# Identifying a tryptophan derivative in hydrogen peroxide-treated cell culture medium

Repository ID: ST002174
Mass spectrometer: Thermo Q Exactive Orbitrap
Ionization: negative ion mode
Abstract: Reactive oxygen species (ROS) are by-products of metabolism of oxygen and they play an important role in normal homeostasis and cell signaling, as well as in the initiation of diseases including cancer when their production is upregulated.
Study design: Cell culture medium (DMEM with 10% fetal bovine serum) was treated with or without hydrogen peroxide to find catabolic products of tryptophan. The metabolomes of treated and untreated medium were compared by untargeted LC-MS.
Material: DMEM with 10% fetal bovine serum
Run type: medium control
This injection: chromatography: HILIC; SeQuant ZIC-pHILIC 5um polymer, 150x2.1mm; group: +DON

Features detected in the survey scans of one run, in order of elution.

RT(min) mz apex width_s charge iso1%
13.23 152.9854 1.9e5 11 - -
13.25 182.9962 2.6e4 16 - -
13.25 96.9862 2.5e4 10 - -
13.27 224.9155 3.4e4 51 - -
13.30 194.9392 4.1e4 49 - -
13.32 136.9486 7.4e4 66 1 14
13.32 276.8953 2.6e4 51 - -
13.32 258.8913 1.8e4 47 - -
13.35 194.9459 1.1e5 53 - -
13.35 234.9134 1.1e5 50 - -
13.35 216.9280 9.4e4 49 - -
13.35 145.0510 9.2e4 6 - -
13.35 181.0135 7.9e4 14 1 9
13.35 152.9262 7.8e4 63 - -
13.35 176.9411 4.1e4 79 - -
13.35 159.0668 3.7e4 13 - -
13.35 345.1657 2.5e4 11 - -
13.35 408.8793 2.0e4 46 - -
13.35 254.8753 1.7e4 49 - -
13.37 254.9132 5.6e4 50 - -
13.37 203.0555 2.8e4 20 - -
13.37 335.1575 2.7e4 13 - -
13.39 137.0234 3.0e4 168 - -
13.39 253.9238 2.7e4 53 - -
13.42 330.9018 1.0e5 46 - -
13.42 94.9961 5.4e4 14 - -
13.42 139.0061 3.4e4 69 - -
13.42 96.9856 3.2e4 18 - -
13.42 175.0353 2.2e4 10 - -
13.42 314.9056 2.1e4 46 - -
13.42 426.8898 1.9e4 43 - -
13.44 307.1512 6.3e4 13 1 13
13.44 91.0389 6.2e4 13 - -
13.44 196.9282 5.6e4 35 - -
13.44 428.0911 5.5e4 12 - -
13.44 132.0292 2.7e4 34 - -
13.44 270.9349 2.3e4 46 - -
13.46 425.0812 1.3e5 12 1 13
13.46 426.0778 6.5e4 14 - -
13.46 429.0878 6.1e4 12 - -
13.46 176.9352 4.1e4 50 - -
13.46 315.1655 2.1e4 14 - -
13.46 215.0556 1.7e4 35 - -
13.49 136.8622 1.8e4 53 - -
13.51 348.9124 5.1e4 46 - -
13.51 219.5622 4.9e4 14 - -
13.51 96.9510 3.3e4 35 - -
13.51 241.0117 2.3e4 12 - -
13.51 368.0596 1.8e4 14 - -
13.53 136.9611 5.2e4 53 - -
13.58 145.0510 9.1e4 17 1 9
13.58 159.0669 3.0e4 21 - -
13.60 98.9656 6.1e4 5 - -
13.60 91.0389 6.0e4 25 - -
13.60 118.9505 5.8e4 64 - -
13.60 230.9041 1.7e4 51 - -
13.63 171.0669 3.2e4 15 - -
13.65 94.9966 5.2e4 23 - -
13.65 192.9190 4.9e4 53 - -
13.65 214.9390 2.5e4 47 - -
13.67 128.9005 2.2e4 74 - -
13.67 199.0064 1.8e4 88 - -
13.67 261.0729 1.8e4 14 - -
13.72 98.9656 6.8e4 50 - -
13.72 238.9102 2.7e4 44 - -
13.74 94.9961 5.2e4 11 - -
13.74 96.9516 2.0e4 11 - -
13.76 312.8912 6.5e4 47 - -
13.76 293.1007 4.0e4 15 - -
13.76 180.9512 2.9e4 54 - -
13.76 236.9211 2.6e4 47 - -
13.76 126.9025 2.4e4 74 - -
13.76 175.9458 2.4e4 56 - -
13.79 158.9432 7.9e4 51 - -
13.79 170.9961 5.4e4 88 - -
13.79 196.9282 5.4e4 18 - -
13.79 94.9631 4.8e4 14 - -
13.79 274.9064 2.4e4 47 - -
13.79 465.1747 1.8e4 42 - -
13.81 260.8924 1.8e4 43 - -
13.83 343.0833 3.4e4 12 - -
13.86 149.0082 7.0e4 14 - -
13.86 289.0678 5.8e4 11 - -
13.86 135.9441 2.5e4 60 - -
13.86 118.9975 2.3e4 18 - -
13.90 145.0510 1.0e5 8 - -
13.90 131.0353 9.3e4 8 - -
13.90 163.0617 8.9e4 8 - -
13.90 107.0433 6.3e4 8 - -
13.90 121.0509 4.9e4 12 - -
13.90 134.0350 4.6e4 8 - -
13.90 157.0512 4.1e4 8 - -
13.90 159.0667 3.9e4 8 - -
13.90 171.0669 3.8e4 8 - -
13.90 108.0192 3.8e4 8 - -
13.90 90.0087 3.6e4 8 - -
13.90 118.0400 3.3e4 10 - -
13.90 175.0619 2.9e4 8 - -
13.90 177.0775 2.8e4 8 - -
13.90 187.0619 2.5e4 5 - -
